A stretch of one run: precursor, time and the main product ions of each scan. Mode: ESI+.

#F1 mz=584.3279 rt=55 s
masses: [123.0397, 81.0684, 124.0465, 135.0753, 369.1856, 383.2053, 244.1047, 223.0944, 267.1153, 139.0363, 422.7291, 89.0597, 309.1273, 113.0618, 458.7790, 175.1128, 389.8079, 335.1663, 424.9010, 496.4745, 469.9627, 97.0248, 375.6925, 424.0017]
heights: [100, 75, 72, 54, 47, 40, 40, 39, 39, 38, 28, 27, 26, 20, 18, 17, 15, 15, 10, 7, 7, 6, 5, 5]

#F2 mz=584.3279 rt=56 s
masses: [81.0685, 95.0837, 362.7305, 85.0299, 165.0539, 408.7520, 109.1038, 290.7777, 290.8488, 362.7800]
heights: [100, 46, 45, 39, 35, 31, 23, 13, 13, 2]

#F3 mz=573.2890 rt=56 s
masses: [121.0620, 459.0153, 145.0853, 135.0797, 80.0218, 494.7730, 458.8060, 237.1075, 179.0676, 164.0771, 218.9643, 155.0885, 319.2205, 433.7531, 123.0381, 409.8655, 84.9110, 239.0818, 317.1997, 285.1288, 370.8359, 137.0614, 121.0839]
heights: [100, 86, 81, 80, 71, 69, 68, 67, 63, 62, 59, 58, 56, 48, 24, 24, 23, 23, 20, 19, 13, 10, 8]

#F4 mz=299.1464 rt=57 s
masses: [137.0565, 226.8718, 239.8549, 147.1154, 238.8075, 211.0933, 166.0042, 164.8704, 228.8172, 240.2293, 284.7718, 208.8447, 159.1156, 285.1115, 167.9969, 245.0764, 264.8877, 212.8633, 214.9163, 166.8742, 285.3399, 89.0626]
heights: [100, 92, 90, 78, 69, 62, 55, 54, 50, 49, 47, 41, 39, 34, 34, 31, 28, 28, 16, 14, 13, 4]

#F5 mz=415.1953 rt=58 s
masses: [119.0841, 168.0372, 89.0595, 137.0578, 133.0878, 120.0920, 179.0672, 211.0930, 285.1295, 227.1760, 358.8476, 209.1172, 181.1029, 67.0177, 400.1511, 123.0381, 90.0622, 138.0598, 187.0971, 329.1812, 135.0830, 370.7501, 81.0323, 226.1140, 398.2257, 315.7481, 70.0357, 357.1116]
heights: [100, 29, 22, 22, 21, 21, 19, 17, 16, 16, 15, 14, 13, 12, 11, 11, 10, 10, 9, 8, 8, 8, 8, 7, 7, 6, 6, 5]

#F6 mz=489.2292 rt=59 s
masses: [89.0598, 197.0779, 137.0579, 299.1426, 177.1124, 193.0823, 109.0255, 180.0717, 165.0520, 131.0673, 298.1122, 181.0845, 219.1235, 472.8178, 211.0919, 279.1400, 123.0410, 124.0442, 133.0849, 253.1065, 394.2206, 195.1005, 209.1158, 151.0716, 166.0550, 90.0623, 283.1538, 233.1126]
heights: [100, 64, 61, 36, 36, 35, 33, 32, 30, 30, 29, 29, 27, 27, 26, 26, 24, 23, 22, 22, 22, 20, 18, 17, 16, 15, 13, 13]

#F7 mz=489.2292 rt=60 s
masses: [123.0426, 165.0503, 382.7807, 139.0373, 270.8082, 137.0580, 195.0952, 58.0414, 139.0670, 209.0780, 90.0652, 316.7952, 274.8254, 103.0365, 89.0575, 314.7961, 224.9129, 238.9155, 136.0834, 404.1892, 270.8538]
heights: [100, 40, 38, 37, 37, 36, 31, 23, 22, 18, 17, 17, 17, 16, 16, 12, 11, 11, 11, 6, 1]

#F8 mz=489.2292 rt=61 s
masses: [137.0569, 123.0402, 179.0657, 89.0578, 197.0747, 99.0432, 211.0928, 95.0479, 277.1756, 121.0616, 59.0474, 271.1109, 178.1190, 165.0523, 299.1453, 359.7913, 327.1357, 429.2325, 269.1334, 90.0625, 340.8785, 181.0871, 253.1045, 413.2448, 335.1799, 419.1027, 241.1567, 283.1522]
heights: [100, 91, 86, 72, 63, 61, 49, 47, 44, 36, 35, 35, 32, 31, 30, 28, 27, 23, 23, 21, 20, 19, 17, 16, 16, 15, 14, 14]

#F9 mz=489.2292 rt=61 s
masses: [123.0426, 89.0598, 197.0774, 314.7906, 228.8929, 149.0172, 359.7877, 338.7845, 81.0242, 166.9380, 74.0310, 340.7757, 137.0213, 309.8226, 193.0809, 124.0463, 288.8609, 232.8993, 165.0498, 197.1313]
heights: [100, 86, 58, 57, 51, 35, 34, 34, 33, 26, 22, 19, 19, 16, 14, 13, 9, 9, 7, 1]

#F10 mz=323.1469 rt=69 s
masses: [144.0569, 84.9549, 251.8906, 214.8611, 146.9359, 191.0776, 172.8868, 220.9955, 225.8154]
heights: [100, 56, 44, 38, 36, 32, 30, 10, 4]

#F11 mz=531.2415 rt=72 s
masses: [137.0568, 123.0400, 197.0759, 121.0611, 401.2084, 220.0730, 144.0785, 211.0931, 81.0311, 139.0704, 271.1117, 111.0800, 195.0987, 111.0423, 91.0729, 253.1053, 401.1777, 467.2624, 169.0857, 209.1181, 251.1216, 451.7313, 531.2338, 177.0865, 514.3799, 277.1759, 498.2082, 400.1984]
heights: [100, 46, 28, 27, 23, 21, 21, 18, 18, 17, 15, 15, 14, 14, 13, 12, 10, 10, 10, 9, 9, 9, 8, 8, 8, 7, 6, 6]

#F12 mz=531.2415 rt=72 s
masses: [123.0401, 164.0779, 124.0453, 105.0327, 100.0469, 137.0573, 179.0674, 121.0608, 95.0464, 255.0832, 279.1575, 263.1565, 221.1108, 151.0691, 81.0310, 133.0842, 193.0809, 191.9862, 191.1158, 197.0761, 255.1216]
heights: [100, 31, 29, 29, 27, 24, 23, 21, 20, 19, 19, 18, 18, 15, 15, 13, 10, 10, 10, 8, 4]

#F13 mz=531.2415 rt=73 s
masses: [123.0402, 137.0568, 124.0457, 138.0616, 136.0423, 121.0607, 89.0577, 122.0621, 350.0550, 444.1118, 309.7626, 103.0373, 181.0849, 80.0218, 179.0681, 272.1140, 197.1014, 211.0915, 237.1080, 504.3319, 194.0861]
heights: [100, 30, 14, 13, 13, 12, 9, 8, 8, 7, 7, 7, 6, 5, 4, 4, 3, 3, 2, 2, 2]

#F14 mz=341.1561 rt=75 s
masses: [121.0603, 123.0410, 137.0556, 89.0582, 302.1723, 181.0462, 131.0719, 97.0251, 299.8441, 141.0405, 282.2739, 164.0813, 165.1286, 255.1209, 269.1357, 298.8815, 139.0382, 183.0650, 211.0974, 270.1397, 151.0730, 325.1339, 281.1352, 179.0620, 197.0801, 308.1549, 211.1933, 212.0932]
heights: [100, 72, 53, 52, 41, 40, 38, 37, 29, 22, 21, 21, 21, 20, 18, 18, 17, 14, 14, 14, 11, 11, 10, 10, 7, 6, 6, 5]

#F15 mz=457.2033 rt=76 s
masses: [137.0558, 123.0407, 457.2075, 121.0620, 197.0761, 87.0425, 152.0816, 255.1205, 346.8232, 124.0426, 177.1158, 223.0956, 181.0813, 140.0643, 194.0822, 193.0816, 133.0856, 181.0466, 424.7821, 195.0987, 175.0719, 233.1271, 205.1182, 164.0812, 221.1195, 343.1661, 334.2032, 393.7850]
heights: [100, 53, 25, 23, 18, 15, 10, 10, 9, 9, 8, 8, 8, 7, 7, 6, 6, 6, 6, 6, 5, 5, 5, 4, 3, 3, 3, 3]

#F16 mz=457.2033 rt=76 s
masses: [137.0573, 73.0269, 123.0420, 121.0644, 138.0636, 324.7766, 403.8815, 83.0482, 161.0873, 163.0702, 237.1115, 331.0564, 80.0237, 402.8239, 169.0819, 393.2331, 349.7241, 223.0975, 350.7581, 107.1260]
heights: [100, 58, 54, 46, 37, 30, 26, 25, 24, 22, 22, 22, 21, 16, 16, 15, 10, 8, 5, 3]

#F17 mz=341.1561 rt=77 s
masses: [89.0596, 283.2611, 55.0189, 323.1236, 211.0932, 280.8343, 138.0629, 269.0155, 197.1154, 170.9244, 296.2916, 123.0411, 214.9166, 324.8527, 179.0667, 181.0806, 324.8329, 170.1409, 179.1079, 283.8569, 297.2248, 285.0555, 223.9029, 296.8652, 121.0574, 322.8601, 240.2279, 280.8697]
heights: [100, 62, 53, 43, 30, 29, 28, 24, 19, 17, 16, 16, 14, 13, 13, 12, 12, 10, 10, 9, 9, 8, 8, 8, 7, 7, 6, 6]

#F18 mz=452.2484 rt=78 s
masses: [100.1110, 362.7868, 57.0348, 75.0431, 95.0839, 145.0633, 113.0582, 142.0572, 55.0544, 72.0508, 95.0973, 306.8268]
heights: [100, 70, 68, 62, 50, 45, 39, 35, 27, 20, 8, 5]

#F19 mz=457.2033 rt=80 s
masses: [137.0577, 89.0597, 123.0404, 121.0620, 327.1414, 197.0750, 142.0599, 138.0631, 153.0515, 138.0282, 164.0816, 319.2822, 370.1868, 95.0823, 320.1897, 151.0700, 121.0284, 412.0592, 239.1243, 397.8153, 55.0528, 223.0878, 133.0848, 139.0748, 195.0983, 193.0811, 97.0563, 361.1654]
heights: [100, 38, 31, 26, 23, 21, 18, 15, 15, 13, 12, 12, 11, 11, 11, 10, 10, 9, 9, 8, 8, 7, 7, 7, 6, 5, 5, 5]

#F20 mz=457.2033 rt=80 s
masses: [121.0616, 97.0636, 131.0355, 252.7923, 306.8057, 297.2415, 128.0541, 321.7842, 287.7788, 197.1295, 83.0659]
heights: [100, 92, 56, 52, 31, 30, 30, 28, 22, 18, 6]

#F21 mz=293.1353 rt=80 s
masses: [55.9330, 233.8373, 221.1149, 248.8726, 181.0795, 73.0277, 144.9297, 252.8182, 193.8918, 123.0822, 192.1359, 255.1460, 226.1656, 92.9663]
heights: [100, 84, 79, 71, 69, 48, 45, 45, 44, 32, 28, 26, 25, 6]

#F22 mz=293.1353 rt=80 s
masses: [77.0375, 112.8997, 211.1329, 109.0989, 218.8864, 172.0637, 97.9325, 258.8720, 240.8624, 88.0740, 97.0660, 134.0566, 133.0354, 57.0691]
heights: [100, 92, 48, 44, 37, 37, 36, 36, 32, 30, 23, 18, 12, 3]

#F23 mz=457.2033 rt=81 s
masses: [216.8500, 114.9992, 145.1045, 293.0041, 357.7892, 117.0680, 202.1631, 356.7845, 145.1387]
heights: [100, 67, 59, 22, 19, 17, 15, 13, 5]

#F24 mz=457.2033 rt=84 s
masses: [123.0412, 121.0614, 99.0457, 237.1091, 195.0980, 293.1365, 137.0559, 73.0295, 221.0732, 376.8144, 338.8086, 200.1507]
heights: [100, 92, 46, 44, 41, 37, 29, 24, 8, 7, 6, 5]

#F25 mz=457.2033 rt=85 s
masses: [123.0413, 137.0579, 134.0893, 102.0647, 363.3063, 139.0620, 239.0868, 164.0777, 121.0579, 391.9607, 251.1247, 193.0805, 376.0194, 412.7884, 311.1529, 328.1179, 213.0140, 396.8600, 159.0816, 221.1144, 171.1414, 457.2000, 271.0779, 197.0799, 327.1416, 398.8277, 237.1032, 412.1150]
heights: [100, 75, 38, 36, 35, 35, 34, 31, 30, 27, 24, 22, 22, 21, 18, 16, 16, 15, 14, 11, 11, 11, 10, 10, 10, 8, 6, 5]

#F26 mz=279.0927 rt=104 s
masses: [279.0899, 201.0465, 202.0477, 240.8837, 188.8743, 187.1468, 209.8827, 216.9417, 149.1310, 244.8865, 242.8947, 179.0403, 233.0939, 137.0940, 189.8695, 201.0859, 119.0811, 221.9471, 188.9028]
heights: [100, 51, 18, 14, 11, 11, 11, 10, 10, 9, 8, 7, 6, 6, 4, 2, 2, 1, 1]

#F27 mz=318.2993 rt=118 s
masses: [256.2632, 318.2972, 257.2649, 88.0745, 212.2331, 133.0979, 244.8685, 258.2612, 270.2755, 301.1791, 275.1613, 239.1777, 261.0396, 169.1050, 288.7990, 150.1172, 255.1938, 102.0894, 284.8764, 251.9456, 249.8485, 200.8289, 256.9788, 257.0680]
heights: [100, 98, 47, 26, 23, 19, 16, 14, 14, 13, 9, 8, 8, 8, 7, 6, 5, 5, 5, 5, 4, 4, 3, 1]

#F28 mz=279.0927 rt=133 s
masses: [279.0905, 201.0457, 209.8816, 202.0487, 261.8544, 208.8321, 238.2467, 83.0482, 260.9155, 177.1275, 206.9169, 90.9747, 236.8618, 189.8688, 240.2693, 206.9876, 219.0055, 206.9357]
heights: [100, 64, 14, 10, 8, 8, 7, 6, 5, 4, 4, 3, 3, 3, 2, 2, 2, 1]

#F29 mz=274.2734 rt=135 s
masses: [274.2715, 212.2389, 88.0745, 185.9021, 200.8943, 57.0686, 202.8888, 196.9151, 87.0443, 215.0543, 256.2567, 213.2403, 106.0848, 238.8840, 156.1367, 228.8859, 258.8767]
heights: [100, 22, 18, 17, 14, 14, 13, 12, 11, 11, 10, 7, 7, 7, 4, 3, 2]

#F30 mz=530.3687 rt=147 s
masses: [133.0844, 89.0598, 513.3448, 275.2020, 231.1725, 193.1207, 397.2418, 276.1480, 177.1101, 219.1401, 235.1173, 276.2012, 277.2121, 455.0854, 530.3651, 514.3477, 178.1147, 363.2464, 319.2159, 247.1148, 329.1530, 438.9679, 515.3478, 229.1584, 90.0623, 321.2480, 184.1096, 259.2007]
heights: [100, 72, 63, 36, 28, 25, 23, 22, 20, 20, 17, 16, 11, 10, 10, 9, 8, 8, 8, 7, 7, 7, 6, 5, 5, 5, 5, 4]

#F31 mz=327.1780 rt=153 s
masses: [89.0588, 297.1644, 298.1638, 252.9066, 269.0784, 239.1813, 268.9075, 137.0580, 183.1160, 200.9440, 254.8568, 312.8563, 250.2331, 145.0466, 249.8043, 230.8299, 89.0789]
heights: [100, 79, 60, 49, 42, 37, 36, 29, 28, 18, 17, 17, 8, 7, 5, 4, 2]

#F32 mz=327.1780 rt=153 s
masses: [55.0529, 81.0694, 236.8556, 240.8992, 109.9617, 143.0823, 164.9279, 115.8945, 236.9040]
heights: [100, 63, 60, 50, 40, 31, 30, 6, 2]

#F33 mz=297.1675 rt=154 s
masses: [126.9444, 55.0541, 195.1145, 57.0688, 171.8573, 51.9393, 144.9167, 208.9003, 150.0359, 208.0740, 146.1077, 217.9116, 210.1435, 198.1304, 208.1441, 236.8718, 195.1659]
heights: [100, 93, 90, 69, 68, 58, 47, 42, 39, 30, 28, 26, 22, 9, 7, 5, 2]

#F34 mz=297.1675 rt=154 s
masses: [91.0546, 156.0950, 55.0527, 192.8830, 84.9583, 129.0719, 178.0804, 149.0325, 160.9140, 55.9349, 180.9178, 156.1451]
heights: [100, 89, 74, 63, 48, 37, 27, 23, 15, 12, 9, 4]

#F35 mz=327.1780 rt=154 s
masses: [297.1683, 214.9173, 161.0925, 235.8802, 133.0840, 98.9824, 310.8772, 111.0425, 286.9040, 327.1794, 312.0439, 230.8917, 175.8866, 283.1660, 298.1659, 165.0666, 248.8879, 301.1736]
heights: [100, 56, 53, 45, 43, 40, 30, 30, 24, 21, 19, 19, 17, 15, 14, 13, 12, 8]

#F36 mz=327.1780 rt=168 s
masses: [327.1776, 297.1645, 312.7895, 69.0680, 292.9890, 153.0652, 288.9000, 289.1813, 98.9841, 194.9629, 155.1462, 186.9214, 214.9163, 311.2054, 298.1710, 173.1331, 252.8732, 165.0654, 247.1387, 288.9319]
heights: [100, 84, 34, 31, 29, 27, 25, 25, 24, 20, 16, 13, 12, 11, 10, 10, 9, 8, 7, 2]

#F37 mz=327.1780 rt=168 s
masses: [56.9642, 241.8940, 72.9361, 55.0523, 69.0682, 95.0488, 144.0822, 84.9595, 131.0828, 103.0518, 138.9139, 240.8961, 120.9502, 194.8809, 243.8918]
heights: [100, 79, 65, 45, 40, 40, 37, 35, 28, 23, 20, 20, 17, 17, 15]

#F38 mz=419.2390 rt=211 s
masses: [69.0697, 57.0709, 156.0373, 89.0583, 339.1610, 288.8554, 173.1293, 96.0859, 307.0884, 132.0767, 176.9417, 361.1055, 312.8186, 310.8034, 360.1529, 89.0887, 178.0840]
heights: [100, 88, 79, 57, 49, 48, 44, 42, 35, 33, 30, 28, 24, 11, 8, 3, 2]

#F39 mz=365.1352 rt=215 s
masses: [365.1319, 319.1778, 249.1074, 185.8798, 185.0400, 165.0470, 237.1103, 302.8022, 349.2101, 330.8388, 201.1074, 289.1044, 81.0707, 243.0950, 325.2023]
heights: [100, 14, 11, 10, 9, 8, 8, 7, 6, 6, 5, 5, 5, 4, 2]

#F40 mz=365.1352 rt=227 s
masses: [365.1330, 196.8726, 243.0966, 347.0358, 350.8364, 197.1243, 209.1372, 96.0897, 173.1322, 275.9614, 286.9027, 348.1921, 315.8519]
heights: [100, 19, 16, 12, 11, 11, 10, 10, 8, 6, 5, 2, 2]

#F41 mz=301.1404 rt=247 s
masses: [93.0691, 181.8680, 133.0998, 213.2385, 109.1028, 207.1885, 260.8603, 81.0683, 276.8322, 147.1158, 222.9318, 255.2054, 284.2961, 181.8956]
heights: [100, 99, 93, 80, 79, 63, 58, 45, 45, 39, 39, 28, 16, 3]

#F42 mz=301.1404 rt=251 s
masses: [240.2319, 301.1382, 274.2726, 156.0865, 226.9073, 212.2343, 91.0564, 228.1847, 283.2065, 97.0999, 215.1303, 262.2194, 119.9775, 267.1779]
heights: [100, 52, 44, 38, 33, 22, 22, 19, 13, 10, 7, 6, 6, 4]

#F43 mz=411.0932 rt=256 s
masses: [411.0947, 119.0845, 185.1531, 365.1795, 217.1735, 135.0799, 341.2050, 396.8319, 349.8164, 367.2705, 384.8780, 83.0896]
heights: [100, 30, 6, 6, 6, 6, 4, 4, 3, 2, 1, 1]

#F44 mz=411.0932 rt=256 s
masses: [119.0842, 231.8376, 88.9808, 57.0688, 206.1096, 271.0768, 269.9167, 285.8037, 119.1338]
heights: [100, 49, 32, 22, 18, 13, 9, 5, 1]

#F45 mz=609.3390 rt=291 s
masses: [609.3378, 221.1360, 399.2532, 80.0550, 73.0631, 567.2973, 177.1136, 184.0749, 560.3308, 590.0634, 506.0677, 245.1199, 359.9544]
heights: [100, 3, 3, 2, 2, 2, 2, 1, 1, 1, 1, 1, 1]

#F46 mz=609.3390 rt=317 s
masses: [609.3390, 307.2489]
heights: [100, 1]

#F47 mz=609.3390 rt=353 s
masses: [609.3381, 133.0867, 177.1122, 184.0693, 69.0443, 396.0800]
heights: [100, 1, 1, 1, 1, 1]

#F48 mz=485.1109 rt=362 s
masses: [485.1113, 87.0429, 73.0639, 89.0579, 123.0415, 332.1354, 275.1101, 440.7441, 443.8060, 258.2179, 86.1059, 249.2097, 371.7932, 205.1034, 109.0988, 441.7535]
heights: [100, 4, 4, 3, 3, 2, 2, 2, 2, 2, 2, 1, 1, 1, 1, 1]

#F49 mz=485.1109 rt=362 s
masses: [123.0434, 85.1008, 89.0561, 73.0263, 142.9371, 155.0662, 383.2770, 73.0662, 205.0824, 84.9586, 255.2399, 135.0765, 284.8207, 73.0453, 400.1265, 281.8055, 189.0377, 265.8084]
heights: [100, 80, 61, 58, 45, 45, 38, 28, 28, 28, 20, 19, 16, 13, 12, 11, 6, 2]

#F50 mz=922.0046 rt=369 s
masses: [922.0098, 677.9727, 433.9394, 89.0576, 321.9284, 789.9847, 92.0775, 111.9752, 679.9650, 175.9890, 791.9929, 229.9199, 484.2525, 87.0429, 86.0383, 59.0491, 799.2602, 675.9774, 97.0978, 411.9398, 565.9642, 484.9742, 678.9835, 454.9286, 566.9759, 546.9565, 813.9756, 678.6013]
heights: [100, 45, 36, 30, 30, 28, 23, 23, 19, 17, 17, 15, 14, 14, 14, 13, 13, 13, 12, 12, 12, 11, 11, 10, 10, 10, 9, 8]

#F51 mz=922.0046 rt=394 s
masses: [922.0070, 209.0740, 221.0837, 433.9441, 751.8467, 635.9953, 295.1126, 608.8717, 523.3240]
heights: [100, 11, 8, 7, 6, 4, 3, 2, 2]

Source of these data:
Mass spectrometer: 6545 Q-TOF LC/MS
Study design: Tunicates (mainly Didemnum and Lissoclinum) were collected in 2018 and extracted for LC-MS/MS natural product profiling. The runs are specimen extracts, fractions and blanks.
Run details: method: Agilent 6545 Q-TOF LC/MS; run type: blank
Data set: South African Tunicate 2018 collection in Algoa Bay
